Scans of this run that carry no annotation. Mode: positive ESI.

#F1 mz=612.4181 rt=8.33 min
612.4180/100%
602.9451/1%
563.3786/2%
553.3677/1%
552.5077/1%
516.3521/2%
506.3452/2%
505.3391/1%
447.2977/2%
429.3765/1%
389.2558/4%
331.2113/4%
313.1953/2%
294.9651/1%
274.1619/2%
255.1693/1%
233.1734/3%
200.0965/2%
184.8982/2%
162.9077/1%
105.0718/2%
93.9711/1%

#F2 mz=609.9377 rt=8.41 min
505.3268/100%
447.2959/67%
440.8099/61%
433.0318/62%
421.2577/61%
389.2569/74%
354.2197/60%
343.1624/75%
342.0733/65%
333.2702/63%
332.2153/69%
308.1640/63%
275.2223/60%
264.1372/62%
256.1192/59%
255.1635/61%
254.1047/69%
228.0951/61%
205.0869/60%
184.8920/82%
155.0753/77%
117.0906/65%

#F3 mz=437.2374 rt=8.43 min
437.2385/100%
435.2997/16%
390.2948/8%
374.7831/7%
324.2277/8%
319.2609/8%
317.2892/8%
299.3265/11%
298.2716/7%
233.1221/8%
220.1619/6%
220.0565/7%
214.1636/8%
185.8906/9%
184.8911/18%
181.9816/8%
167.0974/7%
159.0988/7%
159.0687/7%
157.0844/7%
107.0882/7%
95.0821/7%

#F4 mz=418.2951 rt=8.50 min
418.2953/100%
373.3959/13%
370.0539/11%
361.2055/9%
343.0451/11%
333.8445/10%
314.9536/9%
312.1132/11%
307.1812/9%
306.1660/10%
304.1596/13%
259.1378/10%
251.0804/10%
244.1301/11%
238.0652/11%
235.1269/11%
231.1146/9%
227.8325/11%
218.1326/9%
184.8887/15%
162.9026/9%
93.0733/11%

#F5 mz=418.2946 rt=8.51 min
418.2964/100%
416.2736/10%
378.0307/7%
331.1945/13%
326.0488/8%
315.2180/9%
307.1779/10%
306.1697/12%
254.1060/7%
250.1170/10%
245.1466/9%
244.1640/8%
232.1309/9%
214.9500/9%
171.1431/7%
158.9786/9%
150.0302/9%
149.0215/9%
146.9130/7%
144.0684/7%
121.0710/8%
93.0694/9%

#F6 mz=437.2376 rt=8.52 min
437.2378/100%
378.9820/7%
369.2778/8%
354.2162/7%
338.8057/8%
320.8544/7%
274.3130/9%
271.3089/7%
248.7701/8%
244.8914/8%
241.0833/7%
213.9457/7%
211.1491/8%
188.0707/7%
185.8854/7%
184.8899/13%
173.1042/7%
170.9949/7%
132.0895/9%
121.0994/8%
111.0156/7%
109.0970/8%

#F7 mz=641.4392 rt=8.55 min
641.4396/100%
639.1328/3%
635.6349/2%
609.2136/2%
603.4037/2%
598.2729/2%
575.7062/4%
574.8813/2%
567.0300/3%
545.4421/3%
508.3609/2%
506.3327/4%
505.3421/3%
503.3403/2%
449.2980/3%
447.2928/3%
313.1992/2%
287.1541/2%
186.1212/8%
159.1417/3%
157.1249/3%
118.0899/3%

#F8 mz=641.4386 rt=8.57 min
641.4392/100%
563.3630/2%
504.3301/3%
488.3578/2%
462.3822/2%
447.2970/3%
445.2708/2%
389.2557/2%
379.0560/2%
333.2093/2%
331.2023/3%
301.1457/2%
283.2645/4%
273.1606/2%
211.2447/2%
207.1063/2%
186.1230/2%
160.9120/2%
152.0385/2%
117.0930/2%
115.0791/4%
99.0776/2%

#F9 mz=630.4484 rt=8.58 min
622.4124/16%
621.4227/23%
620.4042/16%
563.3767/34%
561.3595/35%
522.3999/20%
506.3459/27%
505.3371/63%
487.3277/18%
447.2971/72%
445.2710/22%
390.2582/27%
389.2543/100%
371.2426/25%
331.2083/52%
327.2312/26%
313.2028/24%
198.1175/21%
175.1336/42%
157.1250/22%
117.0943/36%
115.0777/27%

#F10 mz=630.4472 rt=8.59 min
622.4310/46%
621.4355/32%
564.3821/24%
563.3722/20%
561.3643/18%
506.3438/25%
505.3318/85%
503.3218/19%
448.2978/25%
447.2936/93%
430.2919/23%
389.2520/100%
389.1847/18%
371.2485/33%
331.2076/36%
329.1793/22%
313.1983/41%
271.1616/17%
255.1493/25%
233.1788/26%
175.1359/34%
117.0924/53%

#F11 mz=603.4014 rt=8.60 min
603.3994/100%
544.3909/11%
544.3744/16%
543.3839/53%
521.3928/31%
492.2767/21%
437.3489/11%
410.2581/14%
409.2784/15%
387.3477/10%
381.2920/12%
326.2284/10%
325.2145/10%
307.2212/10%
305.1602/10%
270.1642/11%
269.1544/13%
252.1299/14%
223.1477/10%
195.1022/11%
184.8921/10%
179.1292/11%

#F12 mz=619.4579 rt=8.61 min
617.4647/86%
571.4784/48%
540.0153/100%
509.2485/54%
479.2325/49%
396.4732/49%
285.9536/46%
248.9834/72%
238.0804/49%
232.1613/50%
199.0685/51%
175.1363/67%
172.0936/50%
167.0205/47%
158.1251/54%
147.9630/51%
117.0881/85%
107.0513/51%
103.0399/51%
103.0097/46%
101.0986/46%
87.0443/56%

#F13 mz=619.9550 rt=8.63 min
617.4362/28%
540.0072/73%
537.0392/24%
476.0054/30%
473.7783/26%
348.2446/24%
339.1425/24%
302.1448/23%
267.9601/24%
251.1954/30%
233.1728/32%
186.1144/25%
173.1043/24%
168.0471/23%
157.1237/70%
155.0854/22%
137.1006/26%
117.0944/34%
115.0776/27%
108.0858/100%
99.0815/23%
87.0488/25%

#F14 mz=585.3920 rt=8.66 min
585.3893/74%
583.3767/13%
583.3035/24%
528.3290/12%
525.3777/12%
520.2679/25%
519.2639/70%
473.2650/13%
422.2599/19%
421.2587/100%
361.2340/18%
335.2037/18%
329.2043/14%
319.1993/12%
318.1947/21%
317.1889/24%
293.1767/12%
289.1944/27%
279.1475/16%
242.1194/12%
232.1342/13%
205.1689/17%

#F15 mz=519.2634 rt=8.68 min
519.2635/100%
517.3606/10%
517.2311/2%
516.3904/2%
516.3316/5%
419.2305/2%
405.2375/4%
404.2076/2%
364.1769/2%
363.1756/2%
361.2388/1%
321.1829/1%
308.1201/2%
307.1089/2%
304.1618/3%
303.1664/2%
277.1663/1%
266.1399/2%
248.1297/2%
202.1204/2%
172.1003/2%
84.0446/1%

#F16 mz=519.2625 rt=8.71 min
519.2628/100%
517.3635/16%
516.3903/4%
516.3297/6%
457.3183/5%
456.3120/3%
405.2496/7%
404.2073/4%
364.1799/5%
363.1732/15%
344.1781/5%
331.2409/4%
308.1134/6%
307.1092/8%
264.1568/5%
251.1326/4%
248.1239/4%
230.1155/3%
222.1905/3%
203.1299/4%
139.0882/4%
133.1079/4%

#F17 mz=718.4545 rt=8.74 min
718.4545/100%
716.4460/7%
715.4643/6%
695.7010/3%
660.4510/6%
659.4369/8%
658.4344/21%
656.4090/3%
606.3278/4%
599.4314/4%
598.4185/5%
547.3096/4%
546.3054/16%
519.2651/8%
486.2808/8%
434.1809/3%
374.1563/4%
316.1609/4%
307.1739/4%
284.8094/3%
195.0039/6%
162.9075/3%

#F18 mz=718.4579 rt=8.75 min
718.4573/100%
716.4507/8%
715.4528/6%
660.4356/7%
659.4426/17%
658.4360/25%
657.4478/4%
606.3326/7%
599.4202/6%
598.4161/11%
547.3103/8%
546.3103/16%
519.2666/5%
487.2934/4%
486.2863/6%
434.1800/6%
346.7876/4%
335.1666/4%
334.1654/4%
270.1576/7%
242.1570/5%
195.0010/6%

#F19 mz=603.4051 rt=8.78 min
603.4052/100%
544.3826/10%
543.3809/20%
521.4008/9%
493.3060/7%
491.2787/13%
417.3012/8%
409.2740/19%
407.2167/8%
363.2167/7%
362.1987/11%
361.2127/13%
333.1406/13%
330.1728/9%
325.2205/20%
307.2082/9%
224.1507/7%
223.1788/7%
223.1478/11%
206.1160/9%
205.1378/8%
172.1041/7%

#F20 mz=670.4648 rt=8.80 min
670.4656/100%
506.3502/3%
505.3386/3%
447.3054/4%
436.3056/3%
422.2531/4%
421.2569/3%
389.2608/3%
388.2603/4%
380.2285/3%
362.2248/3%
361.2283/4%
343.2036/6%
332.1956/3%
315.2056/3%
313.1978/3%
273.1831/2%
262.1404/3%
233.1748/3%
184.8917/6%
172.1003/3%
117.0908/3%

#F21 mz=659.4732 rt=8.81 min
657.3666/33%
622.4153/27%
621.4284/48%
565.3862/28%
564.3859/20%
563.3792/26%
554.4666/20%
545.3701/19%
505.3372/100%
503.3218/22%
447.2957/64%
445.3004/29%
390.2535/31%
389.2548/90%
371.2431/18%
331.2107/31%
313.2012/63%
255.1661/33%
184.9017/20%
175.1344/22%
172.1013/34%
136.0698/20%

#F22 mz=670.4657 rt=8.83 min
670.4649/100%
621.4195/3%
563.3780/4%
540.1981/2%
509.3293/2%
507.3394/2%
505.3408/2%
447.2991/2%
435.2970/2%
389.2513/3%
388.2491/2%
371.2525/2%
361.2228/2%
358.2112/2%
343.2052/2%
332.1856/3%
268.1284/2%
252.8744/2%
172.0982/2%
157.1161/2%
143.1013/2%
118.0963/2%

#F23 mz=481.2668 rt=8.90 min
481.2672/100%
418.8161/5%
393.2208/5%
332.3116/5%
317.9928/5%
284.8258/12%
269.9305/6%
268.1178/6%
252.1029/5%
248.0886/5%
240.2367/5%
219.1743/5%
213.1133/8%
200.1340/5%
186.1118/6%
172.1015/16%
161.1323/5%
156.8961/6%
117.9814/5%
116.0699/11%
110.1133/5%
81.0724/7%

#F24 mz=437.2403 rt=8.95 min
437.2412/100%
435.3121/5%
435.2304/6%
347.1157/5%
330.1117/6%
323.1709/5%
300.9502/5%
299.1665/5%
271.1170/8%
252.8738/10%
250.1967/5%
229.0952/5%
202.1099/6%
184.8901/9%
167.0855/6%
158.1084/5%
136.0813/5%
132.0764/7%
131.0846/7%
116.9751/5%
90.9761/6%
87.0418/5%

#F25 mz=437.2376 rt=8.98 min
437.2381/100%
435.3000/6%
435.2282/10%
420.1978/6%
390.2283/5%
377.3043/6%
347.2251/7%
331.3138/7%
295.0638/6%
282.1010/6%
238.7402/6%
221.2171/7%
219.2112/6%
184.8890/10%
182.0112/6%
158.0851/7%
151.1498/7%
151.0814/6%
146.9756/6%
124.1281/7%
109.0825/8%
95.0861/7%

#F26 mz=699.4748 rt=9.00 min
699.4743/100%
697.2133/6%
621.5571/6%
619.1411/4%
447.2851/6%
400.2041/4%
389.2477/5%
371.2510/4%
360.7386/4%
337.1883/4%
331.2144/4%
318.1487/5%
311.2881/5%
288.1523/4%
284.8137/5%
277.1435/4%
233.1723/6%
184.8874/6%
181.9888/4%
117.0911/5%
99.0807/4%
87.0446/5%

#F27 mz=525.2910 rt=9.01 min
525.2874/100%
523.6101/6%
523.2815/9%
523.2687/9%
522.5912/11%
521.6969/6%
507.2245/7%
460.8203/6%
420.9578/7%
361.2333/8%
324.8063/6%
320.8775/13%
317.1956/6%
274.8451/7%
245.1172/6%
236.1476/7%
228.2362/7%
225.1625/6%
184.9775/6%
172.0940/10%
150.0934/7%
134.0286/7%

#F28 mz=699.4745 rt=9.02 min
699.4750/100%
697.6901/4%
687.7759/3%
680.4573/3%
679.4603/3%
657.6072/3%
641.4217/3%
564.3687/4%
563.3647/3%
505.3292/3%
447.2973/5%
404.7618/3%
389.2547/3%
334.1555/4%
331.2185/3%
330.7691/3%
264.1581/3%
227.2070/3%
175.1321/4%
159.0502/3%
117.0972/3%
97.0689/3%

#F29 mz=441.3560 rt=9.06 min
441.3597/100%
439.8397/10%
438.5089/13%
438.2903/13%
438.2281/15%
421.3941/11%
328.1895/9%
246.9348/10%
240.1506/10%
184.8922/12%
173.0796/11%
172.1394/10%
167.1068/10%
158.0816/9%
141.1346/12%
135.1169/20%
130.0878/9%
127.1127/10%
123.1185/9%
122.1092/11%
97.0983/11%
81.0696/10%

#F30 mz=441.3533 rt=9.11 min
441.3537/100%
439.5104/20%
438.5102/30%
402.8934/13%
401.3269/14%
393.3153/11%
359.1740/11%
355.2705/13%
329.1344/16%
299.2567/12%
268.3006/14%
246.1050/18%
237.1050/11%
190.1693/14%
184.8922/11%
179.1443/12%
175.0732/14%
172.1007/24%
143.9161/12%
138.1400/14%
107.0796/13%
91.0549/15%

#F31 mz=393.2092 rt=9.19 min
393.2103/100%
391.2862/11%
391.2379/9%
391.1810/9%
346.7826/9%
303.2386/10%
254.0972/9%
252.8865/9%
237.0894/10%
221.1360/9%
197.0643/9%
187.0243/9%
185.9955/9%
184.8900/14%
184.8316/11%
157.0936/9%
149.0266/11%
137.0998/10%
136.1147/9%
135.0985/11%
130.0996/15%
127.0769/11%

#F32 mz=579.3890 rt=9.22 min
579.3849/100%
577.4771/12%
577.3666/49%
518.3951/12%
501.3414/11%
481.3253/11%
468.2677/11%
468.0816/13%
467.3164/14%
467.2616/21%
465.2449/31%
449.2490/11%
439.7401/10%
437.2301/12%
353.1177/23%
335.1040/10%
309.1334/10%
254.0963/26%
253.0700/16%
241.0450/10%
153.0588/12%
110.1099/11%

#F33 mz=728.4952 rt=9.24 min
728.4957/100%
720.8293/4%
621.4302/4%
546.6411/4%
538.4874/4%
537.5145/4%
447.2845/5%
347.2302/4%
311.1170/6%
291.1956/4%
291.0779/4%
285.8172/4%
269.1732/4%
251.1884/4%
229.0866/4%
225.0787/4%
219.1027/4%
195.0024/6%
163.1120/4%
117.0926/4%
115.0769/4%
95.0912/4%

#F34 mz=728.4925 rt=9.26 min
728.4951/100%
706.6118/3%
671.5167/3%
622.4154/3%
564.3631/3%
505.3397/3%
448.3112/3%
447.2956/7%
441.3366/3%
389.2496/5%
343.2164/3%
337.1912/2%
311.1146/3%
306.1639/4%
277.1626/3%
221.0763/3%
195.0042/7%
192.1308/3%
176.9924/3%
175.1363/4%
171.1157/2%
100.0863/2%

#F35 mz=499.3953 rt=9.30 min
499.3939/100%
480.3652/7%
479.2375/7%
478.8198/7%
375.7201/7%
373.2429/6%
372.2911/7%
335.0667/6%
293.1151/6%
291.1174/7%
247.0812/6%
207.1002/6%
191.0386/7%
190.9013/7%
181.1608/6%
181.0858/6%
166.0418/7%
165.1644/6%
140.0714/7%
106.9682/7%
99.1282/6%
72.0449/7%

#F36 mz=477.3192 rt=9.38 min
477.3213/100%
475.3725/38%
475.3398/24%
439.2570/21%
432.3588/27%
430.3455/17%
365.1908/38%
364.1682/18%
363.3336/17%
363.1698/25%
307.1069/24%
304.1664/18%
299.1569/17%
268.2159/17%
252.0561/28%
251.0478/35%
241.0822/17%
207.1723/16%
191.1821/17%
184.0705/20%
172.0771/17%
131.1289/21%

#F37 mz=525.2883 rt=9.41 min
525.2860/100%
522.5916/5%
495.8429/5%
441.0454/6%
439.8356/7%
411.3070/5%
405.2222/5%
357.1419/6%
342.7777/5%
327.1821/5%
320.8560/5%
318.9859/7%
309.9410/6%
254.1006/10%
247.0566/7%
223.1684/5%
218.9010/6%
202.1756/6%
153.0243/5%
135.1216/7%
113.0642/7%
89.0646/6%

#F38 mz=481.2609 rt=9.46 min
481.2602/100%
479.3357/8%
479.2340/8%
437.2709/6%
407.8109/5%
407.2892/5%
318.1164/6%
314.1016/5%
284.1209/5%
275.2436/6%
248.0572/5%
247.0627/8%
226.1147/5%
205.1170/5%
197.1310/6%
184.8912/8%
175.9628/6%
172.0977/6%
162.0930/5%
155.0715/6%
134.1573/6%
121.1032/6%

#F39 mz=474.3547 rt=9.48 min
474.3541/100%
471.3642/15%
471.3189/11%
430.4438/9%
365.1920/9%
363.1697/15%
362.2319/22%
361.2027/9%
333.2323/11%
320.3542/9%
307.1145/12%
251.0442/18%
250.1098/14%
249.1952/10%
239.1167/10%
200.9000/12%
190.9813/9%
184.8919/11%
175.0334/10%
158.0792/11%
153.0549/18%
128.0715/9%

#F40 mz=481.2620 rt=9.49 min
481.2631/100%
479.2358/13%
478.3546/5%
461.4049/5%
413.2683/6%
405.8867/5%
359.2939/5%
345.3550/5%
311.2896/5%
289.2116/5%
281.1753/5%
257.1973/5%
254.0975/7%
252.8896/5%
237.1413/6%
229.1048/7%
198.0672/5%
185.1127/10%
182.1014/4%
123.1217/5%
105.0682/6%
82.9525/5%

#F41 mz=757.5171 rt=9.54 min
757.5199/100%
755.4639/5%
750.8457/4%
739.4995/5%
737.4933/4%
680.4713/4%
663.4622/4%
621.4137/4%
506.3470/3%
505.3238/8%
445.2986/4%
389.2406/4%
386.7663/3%
361.2444/4%
251.2011/3%
236.1840/3%
226.9495/7%
167.1067/4%
157.1009/4%
118.0988/4%
115.0768/4%
101.0933/7%

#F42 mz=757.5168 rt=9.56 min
757.5149/100%
651.3625/7%
635.5551/8%
545.1874/6%
505.3202/17%
448.2982/8%
398.0989/6%
389.2583/6%
362.3369/7%
313.1969/7%
284.8110/9%
233.1723/6%
194.9973/6%
188.9100/6%
181.0058/7%
175.0990/7%
170.9625/7%
157.1407/9%
155.1190/7%
139.1156/6%
117.0899/17%
101.0953/6%

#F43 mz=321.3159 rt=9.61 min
303.3214/32%
278.0281/71%
275.1028/31%
260.0140/52%
251.1298/37%
245.9926/31%
215.8594/34%
201.0189/41%
199.9774/37%
189.0746/49%
187.1171/32%
183.0284/38%
172.0967/36%
163.1176/38%
162.1897/31%
149.1381/37%
149.0226/100%
131.0835/31%
107.0879/49%
95.0935/32%
93.0671/32%
85.0258/38%

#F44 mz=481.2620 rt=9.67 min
481.2612/100%
479.2393/8%
478.4549/6%
419.4008/6%
413.2844/6%
394.3755/6%
381.3320/6%
335.0416/7%
321.2368/6%
298.1840/6%
260.1383/6%
184.8925/9%
175.7915/6%
172.0942/6%
165.0037/6%
161.1302/6%
151.0755/5%
147.1217/6%
139.1273/5%
137.1136/5%
121.1052/7%
107.0814/6%

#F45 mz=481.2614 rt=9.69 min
481.2609/100%
479.2463/12%
419.3813/6%
336.1638/5%
331.0554/6%
297.1523/5%
285.8144/6%
275.1189/5%
268.8249/7%
260.1997/6%
220.8643/5%
218.1637/5%
208.9413/5%
180.0580/5%
164.9274/8%
159.1157/6%
137.1355/6%
134.0793/5%
127.1129/6%
119.0861/5%
97.0997/6%
95.0876/6%

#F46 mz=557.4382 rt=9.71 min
557.4379/100%
555.2126/4%
516.2403/5%
447.2834/4%
373.2053/5%
365.1808/5%
360.2140/5%
327.2343/4%
305.2244/5%
302.8329/6%
289.0326/5%
279.2289/5%
233.1271/5%
231.0739/5%
191.1077/5%
184.8970/5%
172.0974/6%
163.0360/5%
162.9117/6%
146.0245/5%
118.9754/5%
45.9577/5%

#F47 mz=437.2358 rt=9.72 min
437.2354/100%
435.2081/10%
389.2217/6%
375.4012/7%
373.3435/6%
366.2984/6%
344.0487/6%
309.9972/7%
269.1260/14%
237.1628/7%
223.2220/7%
214.2645/6%
213.1109/7%
199.1094/7%
165.1622/7%
164.1445/7%
151.1197/6%
138.9869/7%
137.1021/7%
113.0981/7%
106.0186/6%
87.0446/8%

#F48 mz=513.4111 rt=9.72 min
513.4127/100%
511.3935/2%
510.1132/2%
476.2970/2%
460.3638/2%
426.2888/2%
421.7495/2%
313.2184/2%
309.9692/2%
297.1042/2%
284.8029/2%
274.2885/2%
273.2656/2%
270.0908/2%
254.0987/2%
246.8318/2%
220.9528/2%
217.1987/2%
203.1038/2%
183.1518/2%
122.1071/2%
87.0427/2%

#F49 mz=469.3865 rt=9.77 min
469.3872/100%
467.2675/1%
466.5303/2%
464.6649/3%
458.4215/1%
351.2876/2%
305.7598/2%
304.9608/2%
301.1750/2%
270.2511/1%
254.7711/2%
220.8762/2%
207.1723/2%
200.8609/2%
193.9986/2%
184.9156/1%
184.0678/2%
173.1008/2%
152.0940/2%
136.0755/2%
135.1264/1%
123.1197/2%

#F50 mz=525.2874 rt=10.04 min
525.2869/100%
523.2852/14%
486.0331/8%
477.8292/7%
436.4485/8%
418.4356/8%
367.8520/8%
354.9850/8%
305.2797/7%
301.2159/8%
294.1373/10%
273.0879/7%
270.3116/7%
254.0934/7%
221.1802/8%
190.9026/17%
187.0323/8%
158.1066/8%
147.0012/7%
137.0462/8%
121.0987/8%
94.1169/8%

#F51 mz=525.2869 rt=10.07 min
525.2869/100%
522.3736/12%
485.2755/8%
479.3211/8%
417.4008/8%
377.2134/9%
337.3536/8%
323.1532/9%
322.2070/11%
301.9859/9%
283.1521/10%
253.0667/7%
232.0902/7%
210.1237/9%
195.0686/10%
190.9236/10%
190.8987/16%
179.0483/9%
173.0823/9%
164.9247/7%
133.0913/9%
123.1196/10%

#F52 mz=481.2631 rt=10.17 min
481.2619/100%
479.4331/8%
479.2435/7%
464.4111/10%
461.4472/8%
434.4159/8%
374.1462/12%
359.2823/8%
309.1225/8%
289.2756/7%
285.2563/9%
256.0476/8%
254.0969/10%
250.1373/10%
245.1262/13%
195.0823/9%
178.0653/8%
163.1461/9%
111.1154/9%
109.1047/10%
98.9799/9%
85.0989/12%

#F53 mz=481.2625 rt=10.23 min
481.2626/100%
479.2394/13%
413.0948/8%
393.0702/7%
389.2972/7%
329.7182/7%
271.1337/8%
269.1832/7%
260.0840/7%
254.1524/7%
236.0192/6%
203.0668/7%
197.1228/6%
197.0949/7%
182.1040/7%
172.0986/7%
170.8769/7%
137.1440/8%
134.1459/6%
134.0562/7%
95.0855/10%
93.0726/7%

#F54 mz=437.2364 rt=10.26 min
437.2356/100%
435.2618/7%
390.3238/9%
331.1961/6%
301.3022/7%
279.1524/7%
268.1110/12%
234.7566/7%
211.0987/6%
204.1134/9%
196.1750/8%
186.1152/8%
186.0469/6%
182.0450/8%
172.0977/10%
158.0817/11%
149.0230/6%
146.9820/9%
125.0637/7%
120.0466/7%
111.0840/6%
109.1005/8%

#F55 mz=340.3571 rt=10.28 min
340.3572/100%
323.2034/7%
298.3115/9%
298.2326/8%
295.1818/8%
266.1654/8%
238.2141/8%
200.2007/8%
186.1148/7%
172.0953/8%
161.1027/7%
139.0783/8%
138.1399/9%
137.0975/7%
130.1256/14%
128.0806/8%
124.1186/9%
116.1049/9%
114.0896/9%
109.1006/7%
102.0942/9%
88.0759/19%

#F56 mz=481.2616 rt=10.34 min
481.2617/100%
479.4067/12%
446.3925/10%
439.3105/10%
432.6779/10%
391.2477/11%
371.1267/10%
345.0227/10%
341.2962/10%
223.2070/10%
201.1593/10%
183.1840/9%
176.1160/11%
167.1428/10%
149.1274/10%
141.1299/10%
135.1262/10%
130.9694/10%
111.1092/10%
109.1047/11%
95.0894/13%
85.1008/9%

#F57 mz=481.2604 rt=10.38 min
481.2597/100%
479.2880/15%
479.2484/18%
443.4482/9%
435.2859/10%
434.4127/13%
396.1138/9%
378.3176/10%
361.1758/13%
347.2631/9%
343.2390/9%
288.2855/10%
287.1593/9%
266.1647/10%
203.0749/9%
172.0974/10%
149.0082/11%
119.0922/11%
111.1140/11%
109.1066/9%
101.0612/10%
91.0546/9%

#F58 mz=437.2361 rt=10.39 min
437.2348/100%
435.2983/17%
435.2206/13%
434.1254/10%
357.2013/10%
271.1528/11%
269.0979/10%
267.1060/18%
247.0218/10%
223.1234/10%
203.0721/11%
193.0992/20%
190.9067/9%
172.1009/13%
164.1085/12%
143.0774/9%
137.0646/10%
125.9565/10%
123.1193/12%
121.1029/13%
109.1024/16%
98.0643/13%

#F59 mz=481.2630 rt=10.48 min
481.2600/100%
479.2487/12%
478.4384/10%
478.2747/10%
374.1584/9%
344.2001/9%
339.1992/10%
280.1898/8%
255.0502/9%
249.1076/9%
240.0461/10%
233.2274/11%
182.1042/9%
173.0991/11%
172.0995/16%
163.1300/10%
145.1036/9%
142.9423/9%
135.1148/11%
125.0594/10%
121.1141/15%
61.9529/10%

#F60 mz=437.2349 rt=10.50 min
437.2363/100%
393.3423/8%
392.2786/8%
389.3033/8%
375.2047/10%
374.2082/9%
346.1474/8%
326.2336/11%
307.2872/9%
306.2272/9%
297.1966/8%
281.9059/9%
271.1194/9%
268.1203/13%
232.0388/9%
186.1126/12%
172.0991/16%
152.0325/8%
139.8153/9%
139.1111/9%
109.1038/10%
97.1023/8%

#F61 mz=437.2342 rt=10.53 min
437.2321/100%
393.2479/9%
373.3474/9%
359.1736/9%
357.1985/11%
343.2234/9%
301.1714/9%
270.1660/9%
267.2789/9%
235.1254/10%
205.1913/9%
186.1118/17%
186.0795/10%
174.1012/8%
172.0974/27%
171.1734/8%
170.0491/9%
125.0682/9%
123.1201/10%
96.0864/10%
95.0875/10%
93.0785/12%

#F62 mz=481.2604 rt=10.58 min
481.2621/100%
461.4362/12%
439.3138/12%
435.3149/13%
398.1777/11%
394.2487/12%
304.1134/13%
294.0005/12%
287.2638/13%
255.0210/15%
254.1019/10%
246.1540/12%
224.1133/10%
211.1157/16%
184.8933/13%
177.0189/16%
175.0988/10%
172.0984/18%
165.1797/12%
138.0975/12%
132.0839/12%
87.0499/21%

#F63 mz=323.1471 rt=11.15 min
323.1486/100%
309.0253/13%
308.0302/35%
278.0241/25%
260.0107/15%
254.1101/14%
251.1280/18%
243.8804/23%
233.8992/18%
220.8704/16%
215.8867/14%
210.8860/16%
189.0088/14%
174.9863/13%
173.1008/14%
172.0963/17%
157.9270/13%
127.9885/13%
115.9637/25%
113.9921/17%
94.0727/14%
87.0468/13%

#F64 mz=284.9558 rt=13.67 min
251.9073/26%
245.8862/21%
240.8775/23%
238.8769/57%
233.9011/24%
230.8777/26%
228.8946/38%
217.8923/26%
215.8862/54%
211.8857/26%
210.8864/100%
194.8640/25%
193.8716/25%
192.8750/41%
174.8656/21%
173.0840/23%
133.9763/29%
126.9666/48%
120.9883/40%
117.9584/48%
116.9700/22%
115.9647/52%

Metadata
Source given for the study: environmental samples
Acquired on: maXis
Preparation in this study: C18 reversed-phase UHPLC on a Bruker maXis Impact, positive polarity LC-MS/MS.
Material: bacterial isolate
Setting: cave
Project: Cave Bacteria Metabolic Profiling
Keywords: Cave Bacteria
